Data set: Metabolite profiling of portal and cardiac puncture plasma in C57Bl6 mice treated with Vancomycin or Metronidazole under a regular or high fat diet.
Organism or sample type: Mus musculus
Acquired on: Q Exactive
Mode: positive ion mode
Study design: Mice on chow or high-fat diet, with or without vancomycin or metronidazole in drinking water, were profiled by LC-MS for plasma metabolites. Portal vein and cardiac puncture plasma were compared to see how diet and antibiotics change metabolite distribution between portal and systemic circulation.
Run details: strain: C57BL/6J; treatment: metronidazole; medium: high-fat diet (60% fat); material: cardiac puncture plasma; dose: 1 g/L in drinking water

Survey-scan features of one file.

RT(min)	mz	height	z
0.34	158.026	4.0e6	-
0.35	214.088	5.2e7	1
0.35	201.231	1.7e7	1
0.35	169.169	1.2e7	1
0.35	173.200	8.6e6	1
0.35	145.169	6.7e6	1
0.35	128.142	5.6e6	1
0.35	167.153	4.4e6	1
0.35	75.099	3.8e6	-
0.36	102.127	6.4e7	1
0.38	74.096	4.0e7	-
0.40	74.096	3.8e7	-
0.40	102.127	2.0e7	-
0.41	74.096	2.7e7	-
0.52	74.096	9.5e6	-
0.52	102.127	5.3e6	-
1.20	265.001	4.4e6	1
1.51	714.612	4.2e6	1
1.52	690.612	7.2e6	1
1.52	369.349	3.0e7	1
1.54	663.448	4.9e6	1
1.59	654.327	6.6e6	1
1.59	429.370	1.1e7	1
1.62	530.366	8.2e6	1
1.63	484.251	6.2e6	1
1.69	369.349	5.4e7	1
1.69	548.376	2.3e7	-
1.69	462.303	2.0e7	1
1.69	445.276	1.9e7	1
1.69	531.350	7.5e6	1
1.69	427.266	4.8e6	1
1.71	389.266	1.4e7	1
1.71	371.255	8.6e6	1
1.71	549.380	7.6e6	-
1.71	534.361	5.2e6	1
1.71	448.288	4.0e6	1
1.71	431.261	3.8e6	1
1.73	434.272	1.0e7	1
1.73	417.245	4.7e6	1
1.73	503.318	4.1e6	1
1.73	520.345	3.5e7	1
1.73	485.308	1.1e7	1
1.73	460.287	9.0e6	1
1.73	506.329	1.1e7	1
1.73	432.256	6.5e6	1
1.73	420.256	5.6e6	1
1.73	403.230	5.0e6	1
1.73	446.271	4.5e6	1
1.74	406.241	4.0e6	1
1.74	475.287	3.9e6	1
1.74	389.214	3.8e6	1
1.75	492.314	1.6e7	1
1.75	457.276	4.4e6	1
1.76	303.214	9.7e6	1
1.76	205.142	9.4e6	1
1.76	285.204	6.8e6	1
1.76	478.298	1.1e7	1
1.76	443.261	5.3e6	1
1.76	418.240	3.6e6	1
1.77	289.199	1.1e7	1
1.77	464.282	1.0e7	1
1.77	271.188	6.2e6	1
1.77	429.245	6.1e6	1
1.77	404.224	3.5e6	1
1.78	450.267	5.2e6	1
1.78	259.188	7.1e6	1
1.79	275.183	2.0e8	1
1.79	257.173	1.3e8	1
1.79	361.255	5.9e7	1
1.79	343.245	5.7e7	1
1.79	292.209	9.5e6	1
1.79	189.111	5.5e6	1
1.79	171.100	1.2e7	1
1.80	297.165	1.2e7	1
1.80	383.237	5.1e6	1
1.82	432.235	7.1e7	1
1.82	329.230	7.2e6	1
1.82	415.208	8.9e7	1
1.82	261.168	9.5e6	1
1.82	243.157	8.1e6	1
1.82	119.085	7.5e6	1
1.82	347.240	4.9e6	1
1.82	281.136	4.6e6	1
1.83	338.339	4.5e6	1
1.83	226.179	5.2e6	-
1.83	228.194	4.2e6	1
1.84	350.251	4.3e6	1
1.84	315.214	1.8e8	1
1.84	229.142	3.5e7	1
1.84	333.224	2.4e7	1
1.84	247.152	2.0e7	1
1.84	355.206	8.1e6	1
1.84	213.147	5.5e6	-
1.85	290.194	5.7e6	1
1.87	319.209	1.5e7	1
1.87	215.126	6.4e6	1
1.87	301.198	2.7e7	1
1.87	460.213	3.7e6	1
1.87	259.152	4.5e7	1
1.87	241.142	4.8e6	1
1.87	276.178	4.1e6	1
1.88	265.001	2.7e7	1
1.88	216.122	1.6e7	1
1.88	199.095	9.4e6	1
1.89	327.175	5.2e6	1
1.89	201.111	4.7e6	-
1.89	287.183	1.7e8	1
1.89	202.106	6.0e7	1
1.89	305.193	1.8e7	1
1.89	185.080	8.4e6	1
1.89	315.131	6.3e6	1
1.89	322.220	6.3e6	1
1.89	159.064	4.3e6	1
1.90	245.136	4.9e7	1
1.90	262.163	6.3e6	1
1.91	141.090	5.5e6	1
1.91	187.095	1.2e8	1
1.91	273.167	1.1e8	1
1.91	169.085	5.4e7	1
1.91	204.122	3.2e7	1
1.91	151.074	2.7e7	1
1.91	123.080	2.3e7	1
1.91	255.157	1.0e7	1
1.91	230.137	5.1e6	1
1.91	308.204	5.0e6	1
1.92	213.111	2.0e7	1
1.92	291.178	1.0e7	1
1.92	231.121	2.0e7	1
1.92	372.125	8.3e6	1
1.92	615.427	4.3e6	1
1.93	227.126	2.3e7	1
1.93	217.106	1.0e7	1
1.93	271.152	3.7e6	1
1.93	498.285	4.2e6	1
1.93	480.275	3.9e6	1
1.93	402.085	3.6e6	1
1.94	686.463	6.8e7	1
1.94	228.194	1.5e7	1
1.94	163.132	5.3e6	1
1.98	231.071	4.2e7	1
1.98	199.045	9.8e6	1
1.98	156.039	9.6e6	1
2.28	255.157	6.0e6	1
2.28	273.167	3.1e7	1
2.28	291.178	6.0e6	1
2.30	259.152	6.7e6	1
2.30	199.095	4.0e6	1
2.31	169.085	5.5e6	1
2.31	301.116	4.5e6	1
2.31	333.142	3.9e6	-
2.32	228.194	3.7e7	1
2.32	214.179	9.0e6	1
2.32	245.136	2.5e7	1
2.32	227.126	2.5e7	1
2.33	244.189	3.9e6	1
2.33	207.158	7.5e6	1
2.34	231.071	7.5e7	1
2.34	188.065	4.4e7	1
2.34	199.045	1.3e7	1
2.34	156.039	1.2e7	1
2.34	213.111	1.0e7	1
2.34	615.427	4.9e6	1
2.53	258.057	5.2e6	1
2.59	287.194	1.4e7	1
2.59	132.101	4.1e6	1
2.63	172.071	1.5e8	1
2.81	174.050	4.1e6	-
2.81	127.049	9.5e6	-
2.83	174.050	4.1e6	-
2.88	217.055	5.5e6	-
2.88	174.050	4.2e6	1
2.96	220.116	7.1e6	-
3.08	113.034	1.1e7	-
3.20	286.210	4.1e6	-
3.26	686.463	2.2e7	1
3.35	616.171	1.5e7	1
3.38	124.086	4.1e6	-
3.38	669.174	1.2e7	1
3.58	159.050	7.8e6	-
3.62	100.075	3.8e6	-
3.63	159.050	8.6e6	1
3.66	159.050	8.0e6	-
3.70	124.058	3.8e6	-
3.72	123.054	6.2e7	1
3.83	153.040	9.3e6	1
3.85	151.096	4.8e6	1
4.11	90.054	9.2e6	-
4.14	133.060	7.6e7	1
4.14	115.050	5.1e7	1
4.14	134.063	3.9e6	1
4.14	90.054	1.4e7	1
4.18	475.834	1.1e7	-
4.18	477.832	1.0e7	1
4.18	473.836	3.7e6	1
4.25	195.122	7.3e6	1
4.27	245.075	7.8e6	1
4.34	153.065	6.3e6	1
4.39	244.062	3.7e6	-
4.47	93.036	4.0e6	1
4.53	139.049	5.3e6	1
